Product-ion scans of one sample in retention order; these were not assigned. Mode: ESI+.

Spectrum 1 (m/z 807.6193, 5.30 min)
m/z, Int.
275.197, 37
276.199, 5
314.206, 60
315.222, 4
328.232, 9
342.194, 4
342.239, 100
343.244, 16
356.254, 11
357.251, 6
398.298, 31
399.303, 7
400.318, 39
401.322, 8
429.308, 20
430.249, 6
430.291, 20
443.324, 5
457.339, 32
458.341, 10
555.415, 21
556.425, 5

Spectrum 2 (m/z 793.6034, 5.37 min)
m/z, Int.
106.061, 11
149.084, 13
160.072, 13
175.096, 11
188.106, 27
230.148, 9
233.214, 9
259.191, 10
275.197, 70
276.199, 28
314.208, 16
328.225, 100
329.227, 25
331.234, 8
342.241, 26
346.002, 9
346.351, 8
384.287, 24
385.292, 19
386.304, 40
387.304, 8
400.328, 7
415.291, 66
443.257, 11
443.323, 65
444.328, 10
541.402, 42
793.609, 30

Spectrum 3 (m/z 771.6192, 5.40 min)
m/z, Int.
81.034, 8
86.097, 10
93.067, 7
95.084, 9
109.099, 12
127.101, 11
128.105, 13
135.121, 7
138.091, 34
153.114, 18
154.123, 7
157.108, 9
166.124, 25
222.188, 6
290.243, 7
292.230, 9
306.241, 21
344.296, 8
346.309, 100
347.316, 24
348.316, 8
360.329, 56
361.335, 6
362.304, 34
363.307, 8
392.311, 7
426.324, 23
771.613, 15

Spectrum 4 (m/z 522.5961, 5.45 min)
m/z, Int.
81.070, 7
85.065, 2
93.068, 3
95.085, 9
96.091, 2
109.103, 3
111.079, 3
113.095, 1
119.084, 1
121.101, 4
123.117, 3
135.117, 2
137.135, 1
141.127, 1
149.137, 3
153.131, 2
163.154, 1
167.142, 2
169.123, 1
205.197, 2
237.223, 6
238.223, 1
251.202, 30
252.204, 3
269.212, 2
270.314, 3
298.351, 2
522.600, 100

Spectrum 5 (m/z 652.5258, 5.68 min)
m/z, Int.
291.194, 9
293.208, 20
368.294, 9
382.309, 99
383.310, 28
384.319, 5
652.528, 100

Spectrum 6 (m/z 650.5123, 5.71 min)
m/z, Int.
291.193, 58
292.199, 8
382.309, 41
383.307, 7
650.513, 100

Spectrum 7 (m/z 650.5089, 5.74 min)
m/z, Int.
83.079, 3
112.076, 3
162.995, 2
177.131, 2
254.088, 2
291.148, 3
291.193, 49
292.195, 5
382.309, 26
383.313, 5
650.513, 100

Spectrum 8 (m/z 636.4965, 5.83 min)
m/z, Int.
291.193, 31
292.197, 11
368.295, 89
369.300, 7
636.499, 100

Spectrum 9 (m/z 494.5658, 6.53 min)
m/z, Int.
80.945, 1
90.978, 3
97.063, 1
242.274, 1
270.336, 1
283.248, 1
341.778, 1
365.190, 1
494.563, 100

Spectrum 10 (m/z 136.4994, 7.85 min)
m/z, Int.
77.925, 24
86.987, 28
95.015, 100
95.085, 16
95.126, 19
95.978, 25
95.999, 40
104.018, 64

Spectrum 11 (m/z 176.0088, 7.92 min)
m/z, Int.
76.997, 11
77.987, 4
86.002, 44
86.996, 14
95.008, 100
96.005, 8
104.013, 33
106.999, 8
116.005, 32
125.011, 12
137.000, 4
146.006, 12

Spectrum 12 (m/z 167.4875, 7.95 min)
m/z, Int.
70.001, 16
70.998, 14
87.023, 13
90.993, 26
91.989, 28
92.996, 14
96.026, 21
96.980, 16
100.001, 91
101.003, 12
102.000, 100
103.000, 12
108.018, 75
109.006, 61
109.996, 12
110.924, 13
116.995, 14
117.023, 12
121.990, 9
122.928, 8
126.999, 19
135.924, 11
137.918, 12
138.019, 11
150.036, 19
152.007, 25
154.936, 9
155.945, 8

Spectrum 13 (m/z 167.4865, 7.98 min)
m/z, Int.
85.966, 6
87.020, 28
88.009, 9
91.985, 34
100.002, 100
101.000, 8
102.001, 70
102.969, 11
102.985, 11
108.018, 22
109.007, 20
110.001, 13
110.015, 23
111.002, 25
116.015, 10
120.985, 33
131.990, 13
133.986, 11
138.020, 26
138.995, 6
151.946, 9
154.008, 11
155.961, 9

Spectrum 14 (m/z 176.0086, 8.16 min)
m/z, Int.
76.998, 8
77.988, 4
79.090, 4
86.003, 29
86.990, 7
95.009, 100
95.991, 4
97.996, 6
104.013, 12
107.003, 5
109.988, 5
116.006, 24

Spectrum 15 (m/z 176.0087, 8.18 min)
m/z, Int.
76.998, 6
81.996, 5
86.004, 20
87.003, 5
95.009, 100
95.089, 4
95.995, 7
104.014, 44
107.000, 10
116.004, 27
116.997, 6
125.011, 18
146.007, 18

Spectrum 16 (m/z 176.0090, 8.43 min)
m/z, Int.
76.997, 16
85.980, 4
86.003, 30
95.009, 100
96.004, 10
104.015, 29
105.001, 4
116.006, 24
125.009, 13
127.006, 5

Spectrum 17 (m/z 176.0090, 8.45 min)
m/z, Int.
76.991, 9
86.005, 54
86.993, 32
87.093, 6
95.008, 100
95.998, 18
97.007, 6
104.013, 51
105.010, 6
106.998, 9
108.018, 10
116.006, 23
125.011, 12
126.007, 7
137.004, 9
138.970, 7
147.008, 13

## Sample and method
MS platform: Maxis II HD Bruker q-TOF
Sample: material: (2S)-2-[(1S)-1-hydroxypentyl]-4-methoxy-2,3-dihydropyran-6-one; run type: standard
Title: NIH NGC Natural Products 2406 Standards analyzed by untargeted LC-MS/MS in positive ionization mode - part 1
Accession: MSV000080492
